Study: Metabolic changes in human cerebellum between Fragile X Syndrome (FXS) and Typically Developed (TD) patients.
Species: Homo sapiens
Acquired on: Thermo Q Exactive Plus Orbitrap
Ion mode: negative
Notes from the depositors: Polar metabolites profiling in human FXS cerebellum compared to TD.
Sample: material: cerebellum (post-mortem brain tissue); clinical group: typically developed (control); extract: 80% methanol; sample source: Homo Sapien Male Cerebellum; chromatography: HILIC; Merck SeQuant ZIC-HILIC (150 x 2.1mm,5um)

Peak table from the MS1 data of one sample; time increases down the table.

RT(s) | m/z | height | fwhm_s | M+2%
266 | 137.891 | 2.4e4 | 25 | -
266 | 116.932 | 2.4e4 | 13 | -
266 | 139.050 | 2.3e4 | 16 | -
266 | 233.972 | 2.1e4 | 10 | -
267 | 134.046 | 1.1e5 | 9 | -
267 | 103.998 | 9.5e4 | 300 | -
267 | 195.033 | 2.7e4 | 13 | -
267 | 99.044 | 2.5e4 | 31 | -
267 | 724.032 | 2.2e4 | 10 | -
269 | 84.008 | 1.9e5 | 19 | -
269 | 281.099 | 1.6e5 | 19 | -
269 | 131.035 | 4.5e4 | 6 | -
269 | 172.142 | 3.6e4 | 55 | -
269 | 200.173 | 2.3e4 | 25 | -
270 | 112.050 | 1.2e5 | 4 | -
270 | 240.085 | 2.0e4 | 20 | -
272 | 319.030 | 4.8e4 | 15 | -
272 | 188.056 | 4.4e4 | 19 | -
272 | 217.854 | 2.8e4 | 57 | -
272 | 213.149 | 2.5e4 | 26 | -
272 | 116.923 | 2.5e4 | 7 | -
273 | 142.050 | 3.2e4 | 25 | -
273 | 917.982 | 3.0e4 | 12 | -
273 | 282.103 | 2.3e4 | 9 | -
275 | 138.909 | 4.3e4 | 105 | -
275 | 169.086 | 2.8e4 | 60 | -
275 | 122.024 | 2.7e4 | 31 | -
275 | 199.097 | 2.6e4 | 31 | -
278 | 211.976 | 9.5e4 | 12 | -
278 | 134.912 | 6.9e4 | 264 | -
278 | 107.049 | 2.6e4 | 16 | -
278 | 170.081 | 2.4e4 | 12 | -
279 | 84.950 | 7.0e4 | 10 | -
279 | 113.054 | 4.6e4 | 12 | -
279 | 116.034 | 2.4e4 | 16 | -
279 | 229.084 | 2.0e4 | 7 | -
280 | 148.051 | 1.7e5 | 12 | -
280 | 133.051 | 1.2e5 | 13 | -
280 | 175.062 | 9.9e4 | 12 | -
280 | 172.062 | 6.5e4 | 13 | -
